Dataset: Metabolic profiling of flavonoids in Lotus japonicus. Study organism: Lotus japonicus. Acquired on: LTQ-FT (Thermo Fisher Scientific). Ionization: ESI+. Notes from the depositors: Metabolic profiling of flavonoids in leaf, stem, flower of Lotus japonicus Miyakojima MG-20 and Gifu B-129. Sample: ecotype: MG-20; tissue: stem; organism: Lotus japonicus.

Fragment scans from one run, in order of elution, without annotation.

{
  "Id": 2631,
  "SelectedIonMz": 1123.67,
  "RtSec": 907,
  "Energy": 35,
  "data": [[863.52,3],[994.58,8],[995.55,6],[1037.63,3],[1038.61,4],[1065.56,100],[1066.64,66],[1067.73,21],[1095.59,4],[1096.68,3],[1105.62,25],[1106.68,17],[1107.69,7]]
}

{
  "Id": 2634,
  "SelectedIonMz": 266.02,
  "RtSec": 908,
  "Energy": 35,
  "data": [[229.06,3],[249.15,100]]
}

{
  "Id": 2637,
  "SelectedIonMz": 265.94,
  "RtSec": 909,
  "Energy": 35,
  "data": [[229.10,4],[246.95,2],[249.04,100]]
}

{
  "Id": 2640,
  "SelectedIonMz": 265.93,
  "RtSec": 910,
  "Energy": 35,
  "data": [[183.09,3],[229.03,4],[249.05,100]]
}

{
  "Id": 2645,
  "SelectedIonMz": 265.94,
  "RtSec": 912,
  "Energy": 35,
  "data": [[229.16,2],[249.04,100]]
}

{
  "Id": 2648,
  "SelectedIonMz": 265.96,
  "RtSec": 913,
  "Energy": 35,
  "data": [[150.11,3],[249.06,100]]
}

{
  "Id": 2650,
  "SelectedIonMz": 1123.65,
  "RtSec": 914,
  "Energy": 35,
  "data": [[863.47,2],[994.59,7],[995.54,5],[1037.59,4],[1038.64,3],[1065.65,100],[1066.63,56],[1067.74,20],[1095.72,4],[1105.67,23],[1106.67,14],[1107.77,5]]
}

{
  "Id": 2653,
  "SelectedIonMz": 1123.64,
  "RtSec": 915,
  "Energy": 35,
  "data": [[863.54,4],[898.48,3],[994.62,8],[995.60,7],[1037.50,4],[1065.58,100],[1066.63,64],[1067.72,21],[1095.41,4],[1096.55,3],[1105.63,25],[1106.65,15],[1107.86,5]]
}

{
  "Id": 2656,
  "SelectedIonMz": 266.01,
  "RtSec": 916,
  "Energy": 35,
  "data": [[150.15,6],[249.07,100]]
}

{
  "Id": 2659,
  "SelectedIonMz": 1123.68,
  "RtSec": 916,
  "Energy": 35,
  "data": [[863.39,3],[994.50,8],[995.50,4],[1037.60,2],[1038.69,3],[1065.61,100],[1066.66,62],[1067.68,15],[1095.66,3],[1096.67,2],[1105.63,26],[1106.65,15],[1107.70,6]]
}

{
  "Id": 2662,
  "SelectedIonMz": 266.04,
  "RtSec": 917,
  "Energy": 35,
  "data": [[150.02,10],[249.05,100]]
}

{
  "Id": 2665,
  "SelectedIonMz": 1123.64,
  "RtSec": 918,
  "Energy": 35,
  "data": [[863.40,3],[948.54,2],[994.54,7],[995.61,5],[996.53,2],[1037.65,3],[1038.59,4],[1065.62,100],[1066.63,67],[1067.61,18],[1095.66,4],[1096.58,2],[1105.61,23],[1106.66,15],[1107.57,7]]
}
